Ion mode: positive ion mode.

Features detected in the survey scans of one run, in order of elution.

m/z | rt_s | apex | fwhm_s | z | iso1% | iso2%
802.642 | 988 | 7.8e1 | 8 | - | - | -
559.486 | 988 | 7.5e1 | 6 | - | - | -
415.310 | 988 | 7.4e1 | 10 | - | - | -
809.550 | 988 | 6.4e1 | 7 | 1 | 71 | -
676.666 | 988 | 5.9e1 | 5 | - | - | -
409.366 | 988 | 5.3e1 | 6 | - | - | -
569.591 | 988 | 4.4e1 | 12 | - | - | -
666.696 | 988 | 3.8e1 | 4 | - | - | -
494.823 | 988 | 3.2e1 | 9 | - | - | -
359.246 | 988 | 3.1e1 | 5 | - | - | -
477.416 | 988 | 8.3e1 | 5 | - | - | -
461.390 | 988 | 7.7e1 | 5 | - | - | -
579.570 | 988 | 7.0e1 | 8 | - | - | -
541.551 | 988 | 4.7e1 | 14 | - | - | -
392.325 | 988 | 4.5e1 | 3 | - | - | -
581.488 | 988 | 4.3e1 | 5 | - | - | -
748.590 | 988 | 3.5e1 | 5 | - | - | -
746.587 | 989 | 1.1e2 | 9 | - | - | -
436.394 | 989 | 9.6e1 | 23 | - | - | -
435.377 | 989 | 8.7e1 | 8 | - | - | -
519.466 | 989 | 8.6e1 | 13 | - | - | -
766.557 | 989 | 4.7e1 | 4 | - | - | -
467.357 | 989 | 4.6e1 | 7 | - | - | -
695.574 | 989 | 4.0e1 | 2 | - | - | -
402.293 | 989 | 3.6e1 | 4 | - | - | -
735.437 | 989 | 3.6e1 | 4 | - | - | -
543.451 | 989 | 9.4e1 | 10 | - | - | -
567.476 | 989 | 8.9e1 | 7 | - | - | -
532.475 | 989 | 8.5e1 | 6 | - | - | -
544.461 | 989 | 6.9e1 | 4 | - | - | -
655.565 | 989 | 6.7e1 | 5 | - | - | -
687.588 | 989 | 5.6e1 | 3 | - | - | -
403.305 | 989 | 3.6e1 | 6 | - | - | -
684.219 | 989 | 3.4e1 | 7 | - | - | -
569.489 | 990 | 8.8e1 | 5 | - | - | -
507.466 | 990 | 8.1e1 | 4 | - | - | -
408.366 | 990 | 7.9e1 | 5 | - | - | -
802.629 | 990 | 7.5e1 | 8 | - | - | -
354.295 | 990 | 6.8e1 | 10 | - | - | -
462.410 | 990 | 6.0e1 | 4 | - | - | -
